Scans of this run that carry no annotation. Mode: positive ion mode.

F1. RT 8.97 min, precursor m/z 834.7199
strong (>30%): 561.453 563.467 577.518 817.686 834.712
medium (5-30%): 184.073 355.067 356.074 357.068 535.435 537.451 547.471 549.489 575.504 589.479 799.682
weak (<5%): 545.459 603.535

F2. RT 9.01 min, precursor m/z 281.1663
strong (>30%): 149.023 150.026 151.028
medium (5-30%): 121.029 206.090 207.091 281.165
weak (<5%): 122.033 123.032

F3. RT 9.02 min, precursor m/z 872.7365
strong (>30%): 872.726
medium (5-30%): 184.072 573.463 575.502 599.485 855.717
weak (<5%): 561.489 577.519 578.521 587.472 590.478 601.514 603.533 613.482 616.502 837.705 854.716

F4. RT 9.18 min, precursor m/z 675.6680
strong (>30%): 640.628
medium (5-30%): 360.353 675.666

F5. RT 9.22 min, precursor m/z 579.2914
strong (>30%): 301.141
medium (5-30%): 579.290

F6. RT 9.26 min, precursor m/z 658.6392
strong (>30%): 640.629
medium (5-30%): 360.352 658.648
weak (<5%): 313.276

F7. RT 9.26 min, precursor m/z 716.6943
strong (>30%): 716.691
medium (5-30%): 59.063 575.497 601.520 699.593
weak (<5%): 165.089 356.962 417.232 430.356 601.464 609.272 634.525 634.576 680.612 680.636 698.683 699.478 714.423

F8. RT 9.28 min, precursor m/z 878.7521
strong (>30%): 605.479 878.751
medium (5-30%): 549.485 551.502 575.502 577.520 579.462 587.502 607.494 843.738 861.722
weak (<5%): 561.488 563.503 578.521 579.526 589.521 603.536 604.538

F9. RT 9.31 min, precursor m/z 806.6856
strong (>30%): 184.074 575.503 577.517 806.690
medium (5-30%): 264.268 502.497 549.483 789.661
weak (<5%): 533.413 547.473 603.534

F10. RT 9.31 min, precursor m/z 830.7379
strong (>30%): 830.736
medium (5-30%): 264.269 502.499
weak (<5%): 184.074 280.265 557.416 573.484 574.482 575.501 601.519 795.661 813.623 813.668 828.070

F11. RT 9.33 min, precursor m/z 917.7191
strong (>30%): 882.764 917.728
medium (5-30%): 599.501 600.505 604.533 900.765
weak (<5%): 576.508 601.515 602.520 603.530 617.506 618.513 619.525 628.539 864.750

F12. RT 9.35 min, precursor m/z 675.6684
strong (>30%): 640.628
medium (5-30%): 360.351 675.665

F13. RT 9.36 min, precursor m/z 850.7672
strong (>30%): 522.524 577.515 832.753 850.766
medium (5-30%): 264.269 502.496 551.500 576.504 578.523
weak (<5%): 504.507 540.536 550.491 552.507 575.505 591.500 594.514 833.725

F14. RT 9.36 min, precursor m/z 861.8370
strong (>30%): 549.486 550.491 589.482 844.706 861.831
medium (5-30%): 88.112 563.478 575.503 576.508 577.521 578.521 588.465 590.492 591.500 602.523 756.727 760.581 845.723

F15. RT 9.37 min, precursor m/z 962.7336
strong (>30%): 601.518 663.498 927.747 945.755
medium (5-30%): 88.113 575.502 599.500 603.531 617.514 625.517 639.498 641.511 647.501 649.522 665.513 689.510
weak (<5%): 600.505 651.534

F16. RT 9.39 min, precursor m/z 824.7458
strong (>30%): 806.740
medium (5-30%): 264.268 479.409 502.495 623.506
weak (<5%): 551.411 807.648

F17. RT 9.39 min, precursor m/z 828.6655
strong (>30%): 828.675
medium (5-30%): 529.394 555.399 575.500 603.536 811.640
weak (<5%): 219.137 531.410 533.423 557.419 573.488 574.481 577.527 601.514 645.495 769.474 793.647 810.750

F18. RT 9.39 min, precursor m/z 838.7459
strong (>30%): 541.425 565.483 567.440 571.473 573.488 821.667
medium (5-30%): 517.428 519.442 543.441 545.459 551.507 569.457 575.506 597.490 599.501 601.518 621.487 803.654

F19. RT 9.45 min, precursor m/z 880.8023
strong (>30%): 577.518 581.475 607.492
medium (5-30%): 551.501 563.499 575.502 589.516 817.694 845.753 863.701 863.759
weak (<5%): 561.452 578.519

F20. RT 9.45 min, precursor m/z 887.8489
strong (>30%): 575.503 576.506 577.518 578.520 589.485 591.500 615.499 870.725 871.736
medium (5-30%): 277.217 573.490 597.489 601.516 613.483 614.489 617.518 852.715 853.721

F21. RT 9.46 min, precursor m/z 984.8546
strong (>30%): 623.504 639.498
medium (5-30%): 88.113 311.238 313.272 711.502 967.733
weak (<5%): 293.229 949.727

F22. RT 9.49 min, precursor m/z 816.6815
strong (>30%): 519.436 545.448 575.493 799.658
medium (5-30%): 184.073 197.081 198.085 518.431 520.441 521.446 544.443 547.471 571.469 573.484 574.496 577.509 599.504 601.511

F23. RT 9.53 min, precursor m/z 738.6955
strong (>30%): 439.378 465.394 577.519
medium (5-30%): 467.409 493.425 549.488
weak (<5%): 523.469

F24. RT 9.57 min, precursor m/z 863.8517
strong (>30%): 863.852
medium (5-30%): 88.113 551.504 552.507 591.496 758.740 776.748
weak (<5%): 264.269 502.498 549.487 573.488 575.498 576.507 577.519 590.485 603.524 846.723 847.709

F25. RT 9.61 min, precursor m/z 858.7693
strong (>30%): 264.269 530.525 575.503 577.518 841.688
medium (5-30%): 236.236 313.273 547.468 561.450 573.489 585.451 601.510 603.532 823.683
weak (<5%): 59.063 559.433 587.466 602.524

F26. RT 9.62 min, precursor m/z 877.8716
strong (>30%): 577.519 578.520 603.531 604.536 859.772
medium (5-30%): 102.128 264.270 265.269 530.529 531.534 575.501 795.647 860.757
weak (<5%): 573.490 579.521 605.536

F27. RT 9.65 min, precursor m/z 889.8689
strong (>30%): 577.519 578.522 591.498 617.513 873.748
medium (5-30%): 552.506 572.474 573.488 575.503 576.502 590.485 599.505 603.532 615.499 616.502 854.722 855.742 872.741

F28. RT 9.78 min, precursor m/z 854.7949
strong (>30%): 535.470 587.503 836.780 837.697
medium (5-30%): 264.269 509.458 533.453 547.474 549.484 557.456 561.485 569.457 573.487 575.504 581.452 583.471 595.469 601.516

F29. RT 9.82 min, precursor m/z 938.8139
strong (>30%): 577.519
medium (5-30%): 88.114 575.504 627.534 639.499 665.515 903.744 921.754
weak (<5%): 309.222 313.275 327.233 339.291 601.519

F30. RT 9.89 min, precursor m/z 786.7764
strong (>30%): 184.073 786.768
medium (5-30%): 264.267 502.496 530.528
weak (<5%): 236.237 558.576

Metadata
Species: Mus musculus
Study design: Untargeted lipidomics compares hepatic lipid profiles of wild type and knockout mice fed a high fat diet for 10 weeks. Each sample pooled liver tissue from three mice of the same group.
Genotype: wild type
Medium: high fat diet for 10 weeks
Material: liver
Method: QTOF positive mode
Title: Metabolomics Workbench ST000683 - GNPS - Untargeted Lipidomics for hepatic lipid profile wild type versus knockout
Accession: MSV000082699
